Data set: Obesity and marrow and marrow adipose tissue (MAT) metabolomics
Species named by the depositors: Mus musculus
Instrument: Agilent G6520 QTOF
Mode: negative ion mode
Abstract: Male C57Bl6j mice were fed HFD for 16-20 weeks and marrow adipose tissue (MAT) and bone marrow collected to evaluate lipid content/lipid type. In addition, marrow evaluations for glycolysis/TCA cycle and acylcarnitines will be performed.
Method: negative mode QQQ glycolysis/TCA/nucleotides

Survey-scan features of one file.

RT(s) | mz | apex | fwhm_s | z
338 | 273.885 | 7.6e2 | 10 | -
340 | 253.021 | 1.1e3 | 25 | -
340 | 341.038 | 7.8e2 | 8 | -
340 | 352.861 | 7.4e2 | 20 | -
341 | 265.151 | 1.0e3 | 46 | -
341 | 257.822 | 7.7e2 | 16 | -
342 | 195.908 | 9.1e2 | 90 | -
342 | 196.906 | 7.5e2 | 78 | -
342 | 263.110 | 7.5e2 | 15 | -
342 | 275.108 | 1.2e3 | 29 | -
342 | 263.057 | 9.1e2 | 24 | -
343 | 285.100 | 1.2e3 | 11 | -
343 | 257.930 | 9.6e2 | 32 | -
343 | 157.125 | 9.3e2 | 53 | -
344 | 127.042 | 1.5e3 | 11 | -
344 | 241.220 | 1.0e3 | 55 | -
346 | 136.935 | 8.0e2 | 41 | -
347 | 275.112 | 1.1e3 | 11 | -
347 | 280.987 | 8.4e2 | 25 | -
348 | 326.027 | 8.9e2 | 19 | -
349 | 273.887 | 8.3e2 | 33 | -
350 | 430.978 | 8.5e2 | 41 | -
351 | 173.959 | 1.5e3 | 116 | -
352 | 529.288 | 7.4e2 | 30 | -
354 | 311.172 | 1.3e3 | 153 | -
354 | 270.902 | 1.0e3 | 25 | -
356 | 470.259 | 7.9e2 | 12 | -
357 | 289.912 | 1.2e3 | 43 | -
358 | 253.020 | 9.8e2 | 14 | -
360 | 250.047 | 8.3e2 | 8 | -
360 | 212.932 | 8.0e2 | 37 | -
361 | 356.996 | 1.2e3 | 10 | -
363 | 380.977 | 1.1e3 | 4 | -
363 | 230.989 | 8.7e2 | 24 | -
363 | 293.893 | 7.7e2 | 100 | -
364 | 280.989 | 7.5e2 | 8 | -
367 | 380.984 | 1.0e3 | 6 | -
369 | 265.150 | 1.1e3 | 46 | -
371 | 171.139 | 1.1e3 | 17 | -
372 | 311.912 | 1.3e3 | 239 | -
372 | 304.068 | 1.0e3 | 26 | -
372 | 270.906 | 8.6e2 | 14 | -
374 | 198.957 | 1.1e3 | 18 | -
375 | 325.187 | 1.3e3 | 40 | -
376 | 332.919 | 1.2e3 | 19 | -
379 | 211.934 | 1.4e3 | 56 | -
379 | 389.125 | 8.5e2 | 34 | -
380 | 297.031 | 1.5e3 | 28 | -
380 | 212.932 | 1.3e3 | 31 | -
380 | 487.284 | 1.2e3 | 118 | -
380 | 332.920 | 1.1e3 | 37 | -
380 | 318.065 | 1.1e3 | 25 | -
380 | 195.036 | 8.2e2 | 50 | -
380 | 177.045 | 7.6e2 | 8 | -
380 | 251.036 | 7.3e2 | 13 | -
381 | 347.091 | 1.6e3 | 41 | -
381 | 276.052 | 1.5e3 | 35 | -
381 | 338.900 | 9.4e2 | 54 | -
381 | 389.020 | 7.8e2 | 39 | -
382 | 311.913 | 1.6e3 | 34 | -
382 | 257.928 | 1.3e3 | 68 | -
382 | 335.906 | 1.2e3 | 71 | -
382 | 365.033 | 1.0e3 | 32 | -
382 | 270.902 | 9.5e2 | 7 | -
382 | 329.927 | 7.6e2 | 32 | -
383 | 313.912 | 1.5e3 | 47 | -
383 | 250.983 | 1.2e3 | 73 | -
383 | 331.101 | 1.2e3 | 82 | -
383 | 288.071 | 1.2e3 | 46 | -
383 | 396.866 | 8.1e2 | 11 | -
383 | 461.270 | 7.9e2 | 41 | -
384 | 388.137 | 1.2e3 | 22 | -
384 | 317.095 | 9.5e2 | 26 | -
384 | 372.138 | 9.0e2 | 52 | -
384 | 253.223 | 7.7e2 | 5 | -
385 | 250.044 | 1.3e3 | 45 | -
385 | 135.897 | 1.2e3 | 54 | -
385 | 337.902 | 1.2e3 | 97 | -
385 | 259.924 | 9.7e2 | 33 | -
385 | 489.278 | 8.6e2 | 83 | -
385 | 401.008 | 8.0e2 | 9 | -
386 | 502.257 | 8.0e2 | 14 | -
387 | 330.978 | 1.2e3 | 32 | -
387 | 501.266 | 8.4e2 | 75 | -
388 | 486.255 | 8.9e2 | 156 | -
390 | 326.026 | 1.0e3 | 63 | -
390 | 365.895 | 8.4e2 | 11 | -
392 | 119.024 | 8.8e2 | 13 | -
395 | 119.021 | 1.2e3 | 10 | -
398 | 470.256 | 9.2e2 | 36 | -
399 | 195.909 | 8.8e2 | 21 | -
400 | 275.107 | 1.1e3 | 13 | -
401 | 330.977 | 1.3e3 | 33 | -
401 | 241.218 | 1.0e3 | 23 | -
402 | 177.043 | 1.4e3 | 53 | -
403 | 290.910 | 1.1e3 | 45 | -
403 | 347.091 | 1.1e3 | 21 | -
403 | 335.906 | 9.8e2 | 26 | -
403 | 257.927 | 9.6e2 | 18 | -
403 | 388.133 | 8.9e2 | 14 | -
403 | 269.250 | 7.7e2 | 19 | -
404 | 470.263 | 8.1e2 | 6 | -
405 | 230.988 | 1.1e3 | 21 | -
406 | 171.140 | 1.1e3 | 24 | -
406 | 198.957 | 1.0e3 | 32 | -
407 | 365.036 | 8.3e2 | 30 | -
408 | 250.983 | 1.3e3 | 49 | -
408 | 311.911 | 1.3e3 | 39 | -
409 | 293.182 | 9.0e2 | 45 | -
409 | 325.189 | 8.9e2 | 8 | -
410 | 285.104 | 1.5e3 | 51 | -
411 | 365.893 | 8.7e2 | 154 | -
412 | 380.980 | 1.2e3 | 68 | -
412 | 257.931 | 1.0e3 | 14 | -
413 | 331.095 | 7.7e2 | 8 | -
414 | 250.040 | 1.2e3 | 8 | -
415 | 388.139 | 9.2e2 | 32 | -
415 | 253.020 | 9.0e2 | 22 | -
416 | 193.056 | 1.3e3 | 113 | -
418 | 273.885 | 7.9e2 | 59 | -
421 | 227.206 | 1.1e3 | 11 | -
421 | 293.182 | 8.2e2 | 41 | -
423 | 335.907 | 8.4e2 | 26 | -
425 | 263.059 | 1.4e3 | 47 | -
425 | 253.220 | 8.4e2 | 57 | -
426 | 257.928 | 1.2e3 | 24 | -
427 | 250.039 | 1.1e3 | 12 | -
427 | 171.140 | 1.0e3 | 28 | -
427 | 325.186 | 9.2e2 | 16 | -
428 | 276.056 | 1.1e3 | 14 | -
428 | 503.275 | 9.2e2 | 36 | -
428 | 196.905 | 8.3e2 | 57 | -
428 | 444.977 | 7.4e2 | 15 | -
429 | 180.995 | 9.1e2 | 7 | -
429 | 251.035 | 7.3e2 | 24 | -
430 | 193.054 | 1.0e3 | 7 | -
431 | 280.987 | 1.0e3 | 42 | -
433 | 119.021 | 1.2e3 | 16 | -
433 | 273.887 | 9.7e2 | 15 | -
434 | 290.913 | 1.2e3 | 12 | -
434 | 487.288 | 1.1e3 | 12 | -
435 | 289.911 | 1.6e3 | 17 | -
435 | 193.057 | 1.2e3 | 21 | -
435 | 199.172 | 7.7e2 | 4 | -
436 | 275.110 | 9.0e2 | 13 | -
436 | 259.924 | 8.1e2 | 12 | -
437 | 357.001 | 1.2e3 | 9 | -
438 | 285.101 | 1.3e3 | 6 | -
438 | 265.150 | 8.6e2 | 28 | -
439 | 421.229 | 1.1e3 | 51 | -
439 | 250.042 | 1.0e3 | 10 | -
439 | 311.915 | 9.4e2 | 7 | -
439 | 430.980 | 8.3e2 | 58 | -
439 | 389.028 | 7.4e2 | 8 | -
440 | 330.980 | 1.5e3 | 81 | -
440 | 470.263 | 8.2e2 | 7 | -
441 | 437.093 | 9.0e2 | 19 | -
442 | 325.190 | 9.8e2 | 5 | -
442 | 155.868 | 8.4e2 | 44 | -
442 | 389.125 | 7.8e2 | 55 | -
443 | 157.125 | 7.8e2 | 101 | -
443 | 291.100 | 7.7e2 | 10 | -
444 | 263.061 | 1.1e3 | 11 | -
445 | 290.909 | 9.4e2 | 14 | -
446 | 365.034 | 7.5e2 | 62 | -
446 | 136.934 | 7.4e2 | 5 | -
448 | 230.990 | 9.9e2 | 63 | -
449 | 209.069 | 1.0e3 | 12 | -
449 | 489.277 | 8.5e2 | 37 | -
450 | 177.045 | 1.0e3 | 7 | -
452 | 263.057 | 1.2e3 | 9 | -
453 | 341.035 | 1.2e3 | 29 | -
453 | 317.099 | 8.3e2 | 12 | -
454 | 291.104 | 7.8e2 | 7 | -
455 | 396.869 | 1.0e3 | 80 | -
456 | 461.273 | 9.5e2 | 28 | 1
457 | 250.043 | 1.0e3 | 5 | -
457 | 470.259 | 9.1e2 | 93 | -
458 | 290.913 | 1.0e3 | 10 | -
458 | 317.093 | 8.8e2 | 12 | -
459 | 193.055 | 1.1e3 | 9 | -
459 | 270.903 | 8.9e2 | 22 | -
459 | 489.282 | 8.2e2 | 31 | -
459 | 389.022 | 7.5e2 | 39 | -
460 | 263.060 | 1.2e3 | 15 | -
460 | 177.041 | 9.9e2 | 10 | -
461 | 335.904 | 9.9e2 | 12 | -
462 | 326.025 | 1.2e3 | 89 | -
462 | 311.912 | 1.2e3 | 98 | -
463 | 290.911 | 1.3e3 | 56 | -
463 | 311.170 | 1.0e3 | 14 | -
464 | 233.062 | 8.1e2 | 6 | -
464 | 624.327 | 7.4e2 | 66 | -
468 | 195.908 | 9.0e2 | 37 | -
469 | 329.097 | 1.5e3 | 88 | -
469 | 193.057 | 1.2e3 | 131 | -
469 | 257.928 | 8.7e2 | 12 | -
469 | 444.983 | 7.6e2 | 26 | -
470 | 209.068 | 1.2e3 | 181 | -
472 | 331.102 | 9.7e2 | 45 | -
